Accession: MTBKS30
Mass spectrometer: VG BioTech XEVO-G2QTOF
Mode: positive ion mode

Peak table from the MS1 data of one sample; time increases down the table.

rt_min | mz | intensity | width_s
10.92 | 548.357 | 1.3e2 | 6
10.92 | 633.414 | 1.3e2 | 8
10.92 | 155.105 | 1.3e2 | 5
10.92 | 311.290 | 1.2e2 | 5
10.92 | 284.918 | 1.2e2 | 4
10.93 | 570.464 | 2.6e2 | 12
10.93 | 317.213 | 2.4e2 | 5
10.93 | 473.307 | 1.8e2 | 5
10.93 | 300.291 | 1.7e2 | 4
10.93 | 553.426 | 1.2e2 | 5
10.96 | 282.284 | 2.3e2 | 4
10.96 | 189.957 | 2.1e2 | 7
10.96 | 177.055 | 1.8e2 | 7
10.96 | 182.983 | 1.7e2 | 10
10.96 | 284.908 | 1.4e2 | 5
10.96 | 355.078 | 1.4e2 | 5
10.96 | 191.960 | 1.3e2 | 8
10.96 | 473.313 | 1.1e2 | 8
10.97 | 570.458 | 3.0e2 | 7
10.97 | 235.175 | 2.8e2 | 5
10.97 | 295.226 | 2.8e2 | 21
10.97 | 394.354 | 2.5e2 | 11
10.97 | 465.375 | 1.9e2 | 5
10.97 | 151.098 | 1.7e2 | 8
10.97 | 239.237 | 1.3e2 | 9
10.98 | 235.135 | 2.5e2 | 23
10.98 | 528.250 | 1.7e2 | 5
10.98 | 702.537 | 1.6e2 | 5
10.98 | 239.143 | 1.3e2 | 4
10.98 | 114.091 | 1.3e2 | 7
10.98 | 97.101 | 1.3e2 | 6
10.99 | 438.385 | 3.1e2 | 10
10.99 | 100.075 | 2.8e2 | 5
10.99 | 679.444 | 2.5e2 | 11
10.99 | 549.166 | 2.5e2 | 5
10.99 | 335.199 | 2.2e2 | 7
10.99 | 279.098 | 1.7e2 | 8
10.99 | 167.144 | 1.3e2 | 6
11.00 | 265.253 | 3.6e2 | 14
11.00 | 658.507 | 2.0e2 | 3
11.00 | 151.096 | 2.0e2 | 12
11.00 | 459.332 | 1.8e2 | 8
11.00 | 195.123 | 1.5e2 | 16
11.01 | 321.216 | 2.5e2 | 4
11.01 | 595.287 | 1.5e2 | 5
11.02 | 142.096 | 3.2e2 | 9
11.02 | 182.962 | 2.4e2 | 7
11.02 | 185.117 | 2.4e2 | 11
11.02 | 189.962 | 2.1e2 | 8
11.02 | 365.170 | 1.5e2 | 10
11.02 | 102.069 | 1.2e2 | 7
11.03 | 279.237 | 3.5e2 | 10
11.03 | 279.162 | 2.0e2 | 9
11.03 | 343.227 | 1.6e2 | 7
11.04 | 415.286 | 2.1e2 | 7
11.04 | 103.954 | 1.6e2 | 13
11.04 | 482.395 | 1.4e2 | 9
11.04 | 316.252 | 1.3e2 | 6
11.06 | 102.091 | 2.1e2 | 10
11.06 | 153.124 | 1.6e2 | 5
11.09 | 354.407 | 2.4e2 | 8
11.09 | 391.279 | 2.2e2 | 7
11.09 | 590.400 | 1.9e2 | 8
11.09 | 284.912 | 1.7e2 | 11
11.09 | 563.196 | 1.7e2 | 9
11.09 | 611.340 | 1.4e2 | 6
11.09 | 345.252 | 1.1e2 | 8
11.11 | 391.288 | 2.7e2 | 5
11.11 | 100.077 | 2.7e2 | 6
11.11 | 349.179 | 2.0e2 | 4
11.11 | 140.104 | 1.2e2 | 6
11.11 | 158.152 | 1.1e2 | 7
11.12 | 354.335 | 2.0e2 | 7
11.12 | 281.298 | 1.6e2 | 8
11.12 | 351.192 | 1.3e2 | 6
11.13 | 295.217 | 1.1e2 | 8
11.14 | 254.153 | 2.6e2 | 7
11.15 | 123.081 | 1.5e2 | 22
11.15 | 927.239 | 1.2e2 | 12
11.16 | 212.129 | 2.6e2 | 8
11.16 | 251.183 | 2.4e2 | 7
11.16 | 289.147 | 2.4e2 | 6
11.16 | 367.191 | 2.3e2 | 8
11.16 | 102.071 | 1.9e2 | 4
11.16 | 198.149 | 1.9e2 | 11
11.16 | 693.456 | 1.8e2 | 5
11.16 | 565.166 | 1.6e2 | 6
11.16 | 855.542 | 1.3e2 | 10
11.19 | 235.180 | 3.4e2 | 23
11.19 | 184.985 | 3.2e2 | 5
11.19 | 649.427 | 2.3e2 | 5
11.19 | 149.019 | 2.0e2 | 12
11.19 | 525.221 | 1.8e2 | 9
11.22 | 207.159 | 3.2e2 | 7
11.22 | 198.153 | 2.1e2 | 8
11.22 | 561.380 | 1.9e2 | 6
11.22 | 293.219 | 1.5e2 | 6
11.22 | 540.439 | 1.4e2 | 5
11.22 | 129.110 | 1.4e2 | 5
11.22 | 251.196 | 1.3e2 | 5
11.22 | 327.238 | 1.2e2 | 6
11.23 | 584.474 | 1.9e2 | 6
11.23 | 343.223 | 1.1e2 | 8
11.24 | 112.087 | 3.2e2 | 7
11.24 | 153.141 | 3.1e2 | 8
11.24 | 335.192 | 2.0e2 | 7
11.24 | 297.240 | 1.8e2 | 8
11.25 | 270.284 | 2.3e2 | 8
11.25 | 399.200 | 1.8e2 | 10
11.25 | 227.185 | 1.2e2 | 4
11.25 | 564.400 | 1.2e2 | 6
11.28 | 143.126 | 3.2e2 | 9
11.28 | 353.203 | 2.6e2 | 4
11.28 | 241.156 | 1.6e2 | 6
11.28 | 236.177 | 1.2e2 | 8
11.28 | 59.059 | 1.1e2 | 10
11.29 | 114.091 | 1.4e2 | 19
11.29 | 191.957 | 1.4e2 | 5
11.29 | 309.226 | 1.4e2 | 12
11.29 | 429.237 | 1.3e2 | 5
11.29 | 186.980 | 1.2e2 | 14
11.30 | 102.075 | 1.4e2 | 30
11.31 | 187.127 | 2.7e2 | 8
11.31 | 565.142 | 2.5e2 | 10
11.31 | 241.160 | 1.9e2 | 12
11.31 | 484.410 | 1.6e2 | 5
11.33 | 349.183 | 3.0e2 | 8
11.33 | 70.066 | 2.3e2 | 20
11.33 | 367.180 | 1.9e2 | 8
11.33 | 347.182 | 1.6e2 | 13
11.33 | 363.146 | 1.6e2 | 10
11.33 | 199.172 | 1.2e2 | 7
11.36 | 279.091 | 3.4e2 | 19
11.36 | 236.140 | 2.8e2 | 5
11.36 | 136.022 | 2.3e2 | 30
11.37 | 170.095 | 2.8e2 | 6
11.37 | 212.125 | 1.9e2 | 10
11.37 | 413.179 | 1.8e2 | 6
11.37 | 279.226 | 1.3e2 | 9
11.38 | 365.163 | 3.2e2 | 15
11.38 | 200.162 | 2.8e2 | 17
11.38 | 363.159 | 1.9e2 | 8
11.38 | 129.109 | 1.9e2 | 10
11.38 | 610.179 | 1.7e2 | 14
11.38 | 295.224 | 1.7e2 | 6
11.38 | 279.100 | 1.6e2 | 11
11.38 | 182.187 | 1.4e2 | 19
11.38 | 293.214 | 1.2e2 | 12
11.39 | 367.195 | 3.1e2 | 6
11.40 | 339.351 | 2.1e2 | 5
11.40 | 103.955 | 1.5e2 | 14
11.40 | 129.066 | 1.5e2 | 4
11.42 | 251.184 | 2.2e2 | 3
11.42 | 415.179 | 1.4e2 | 11
11.42 | 283.265 | 1.3e2 | 4
11.43 | 184.986 | 3.0e2 | 8
11.43 | 198.146 | 2.6e2 | 6
11.44 | 143.128 | 3.1e2 | 3
11.44 | 198.149 | 2.6e2 | 16
11.44 | 231.104 | 1.7e2 | 8
11.44 | 422.314 | 1.6e2 | 8
11.45 | 234.966 | 2.7e2 | 8
11.45 | 140.106 | 2.7e2 | 10
11.45 | 279.233 | 1.8e2 | 3
11.45 | 1029.640 | 1.5e2 | 7
11.45 | 212.129 | 1.3e2 | 7
11.46 | 335.194 | 3.3e2 | 9
11.46 | 524.358 | 1.6e2 | 11
11.46 | 425.165 | 1.4e2 | 8
11.50 | 502.340 | 3.2e2 | 8
11.50 | 876.655 | 3.0e2 | 6
11.50 | 167.034 | 2.9e2 | 7
11.50 | 556.327 | 2.6e2 | 5
11.51 | 985.624 | 3.0e2 | 11
11.51 | 409.271 | 2.7e2 | 3
11.51 | 371.315 | 2.6e2 | 3
11.51 | 468.279 | 2.0e2 | 12
11.51 | 143.122 | 2.0e2 | 13
11.51 | 189.958 | 1.5e2 | 14
11.51 | 151.097 | 1.3e2 | 15
11.51 | 631.418 | 1.2e2 | 4
11.53 | 700.554 | 3.5e2 | 8
11.53 | 523.857 | 3.0e2 | 11
11.53 | 854.590 | 2.4e2 | 8
11.53 | 986.673 | 1.8e2 | 7
11.53 | 240.166 | 1.8e2 | 12
11.53 | 565.142 | 1.8e2 | 7
11.54 | 898.609 | 3.4e2 | 5
11.54 | 111.022 | 3.0e2 | 11
11.54 | 354.407 | 2.0e2 | 6
11.54 | 430.233 | 1.8e2 | 7
11.56 | 744.587 | 3.6e2 | 8
11.56 | 335.200 | 3.4e2 | 19
11.56 | 187.122 | 3.0e2 | 9
11.56 | 656.523 | 2.9e2 | 8
11.56 | 104.110 | 2.7e2 | 7
11.56 | 100.076 | 2.6e2 | 9
11.56 | 656.550 | 2.5e2 | 3
11.56 | 233.072 | 1.6e2 | 9
11.56 | 182.190 | 1.4e2 | 8
